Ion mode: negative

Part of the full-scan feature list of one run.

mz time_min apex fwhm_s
146.930 14.43 8.1e0 3
210.826 14.43 8.1e0 5
557.340 14.43 6.1e0 6
125.926 14.44 2.6e1 10
113.924 14.44 1.4e1 10
178.865 14.44 9.1e0 3
293.177 14.45 1.5e1 4
118.930 14.45 1.3e1 5
200.857 14.47 2.7e1 8
197.809 14.47 1.3e1 3
123.901 14.48 9.1e0 5
118.906 14.49 1.2e1 4
311.167 14.49 7.1e0 4
171.872 14.49 5.0e0 4
114.937 14.49 1.9e1 9
170.832 14.50 2.4e1 4
137.008 14.50 2.3e1 7
168.836 14.50 1.5e1 5
113.922 14.51 1.3e1 5
299.250 14.52 7.1e0 4
208.820 14.54 8.5e0 5
925.223 14.54 1.5e1 8
118.895 14.54 5.7e0 5
421.227 14.55 1.8e1 4
441.248 14.55 6.1e0 5
137.012 14.57 1.3e1 7
201.852 14.57 1.2e1 8
707.464 14.58 1.4e1 5
168.841 14.59 1.7e1 5
208.829 14.59 1.1e1 4
172.828 14.60 2.1e1 12
655.407 14.61 2.6e1 6
174.866 14.62 2.4e1 4
200.853 14.63 2.9e1 7
274.793 14.63 1.2e1 4
199.851 14.64 3.6e1 9
118.931 14.64 1.0e1 6
276.788 14.64 6.1e0 4
101.930 14.65 2.0e1 10
272.796 14.65 1.0e1 5
123.904 14.65 9.1e0 4
216.850 14.65 1.9e1 8
409.254 14.65 1.8e1 7
236.814 14.65 6.1e0 5
132.868 14.65 5.1e0 4
162.840 14.67 8.1e0 5
168.837 14.68 2.0e1 3
326.187 14.68 1.1e1 8
406.269 14.69 1.7e1 5
118.901 14.69 1.2e1 3
681.297 14.71 3.1e1 7
123.899 14.71 1.1e1 4
128.931 14.71 1.0e1 5
492.113 14.71 6.1e0 6
135.894 14.74 1.2e1 12
101.929 14.75 2.2e1 4
208.826 14.75 1.0e1 4
293.178 14.76 2.9e1 4
125.897 14.76 1.2e1 9
465.308 14.76 9.1e0 6
137.008 14.77 1.3e1 11
169.882 14.78 5.1e0 5
421.224 14.79 1.9e1 4
114.937 14.79 1.8e1 6
160.844 14.79 6.1e0 7
409.247 14.82 1.4e1 4
102.932 14.82 1.4e1 9
219.853 14.82 5.1e0 5
713.175 14.82 1.3e1 3
667.534 14.82 1.1e1 2
276.776 14.83 9.1e0 4
113.927 14.84 2.4e1 11
120.898 14.84 9.0e0 5
176.863 14.84 8.1e0 3
707.473 14.85 1.6e1 5
201.852 14.85 9.7e0 5
451.321 14.86 1.2e1 3
208.825 14.86 1.1e1 4
741.455 14.86 1.0e1 6
101.933 14.87 2.2e1 3
123.904 14.87 1.5e1 8
486.285 14.87 1.1e1 2
637.141 14.87 1.0e1 10
485.271 14.87 3.5e1 3
137.004 14.88 1.1e1 4
708.470 14.88 1.1e1 6
190.854 14.89 7.1e0 3
201.858 14.90 1.6e1 7
234.814 14.91 1.8e1 4
169.876 14.91 9.1e0 7
172.833 14.92 1.9e1 7
210.821 14.92 8.1e0 4
189.853 14.92 7.4e0 3
172.868 14.93 1.6e1 4
407.268 14.93 8.1e0 4
274.791 14.94 1.5e1 5
719.518 14.95 7.1e0 3
136.891 14.96 3.7e1 19
485.287 14.97 3.4e1 4
208.830 14.98 1.7e1 3
172.829 14.98 1.2e1 5
421.229 14.99 1.9e1 7
200.860 15.01 3.9e1 4
174.864 15.01 2.5e1 8
102.941 15.02 2.3e1 9
406.272 15.02 2.0e1 5
290.793 15.02 1.5e1 5
136.895 15.04 3.1e1 3
118.901 15.04 1.6e1 6
326.188 15.04 1.5e1 6
176.862 15.04 1.2e1 3
113.922 15.04 1.9e1 3
208.825 15.05 2.0e1 6
201.857 15.05 1.5e1 4
712.503 15.06 1.2e1 5
101.933 15.07 3.0e1 5
176.857 15.08 1.3e1 6
120.897 15.08 6.1e0 4
707.471 15.09 2.3e1 4
102.930 15.09 1.5e1 4
714.172 15.09 1.1e1 8
344.865 15.09 9.1e0 4
189.853 15.10 1.7e1 4
925.240 15.11 1.4e1 2
136.893 15.12 3.9e1 15
169.874 15.12 1.4e1 6
742.511 15.12 1.0e1 4
153.875 15.12 6.5e0 5
159.876 15.12 5.1e0 5
170.833 15.13 1.4e1 4
433.335 15.14 1.3e1 6
666.089 15.14 1.1e1 6
392.698 15.14 9.2e0 3
102.936 15.15 2.0e1 4
201.854 15.15 1.6e1 3
127.927 15.15 6.1e0 5
102.932 15.15 1.3e1 4
713.182 15.16 2.3e1 8
123.903 15.16 1.2e1 6
112.985 15.17 3.1e1 10
485.284 15.17 2.6e1 8
376.712 15.17 1.3e1 8
272.790 15.18 1.8e1 13
172.867 15.18 1.4e1 4
308.744 15.19 1.8e1 11
234.814 15.19 1.3e1 5
383.712 15.19 1.0e1 4
113.924 15.20 3.1e1 6
284.786 15.20 1.1e1 3
123.906 15.20 9.1e0 5
276.789 15.20 1.8e1 5
713.490 15.20 9.1e0 3
805.606 15.20 7.0e0 5
605.571 15.21 6.1e0 3
713.170 15.22 1.9e1 6
283.785 15.22 1.5e1 5
184.861 15.23 1.9e1 7
764.558 15.23 9.1e0 5
406.276 15.24 3.1e1 6
713.192 15.24 2.2e1 6
272.785 15.24 1.2e1 6
208.827 15.25 2.2e1 5
102.929 15.25 1.4e1 5
443.298 15.25 1.1e1 3
274.787 15.25 2.4e1 5
585.369 15.25 1.2e1 4
135.896 15.25 1.1e1 7
118.927 15.26 2.7e1 11
202.860 15.26 1.2e1 5
118.901 15.26 1.1e1 8
236.825 15.26 1.0e1 6
112.985 15.27 2.5e1 5
263.164 15.28 1.3e1 6
325.185 15.29 4.1e1 22
339.208 15.29 1.2e1 7
114.933 15.30 3.7e1 5
786.535 15.30 1.0e1 6
183.852 15.31 8.1e0 5
101.927 15.31 3.3e1 5
208.823 15.31 2.4e1 3
174.863 15.32 3.2e1 10
341.715 15.32 1.2e1 4
844.412 15.32 1.0e1 3
421.225 15.33 1.7e1 6
407.266 15.33 1.5e1 7
708.479 15.35 1.9e1 5
383.714 15.36 1.1e1 4
458.329 15.36 9.1e0 5
408.676 15.36 1.2e1 10
805.606 15.36 1.0e1 4
234.823 15.37 2.4e1 5
222.841 15.37 9.1e0 5
290.781 15.38 1.7e1 6
125.900 15.38 8.1e0 8
272.790 15.40 1.8e1 5
1001.246 15.40 9.1e0 4
144.925 15.41 3.8e1 5
479.378 15.42 1.7e1 4
681.528 15.42 1.1e1 4
699.479 15.42 1.7e1 5
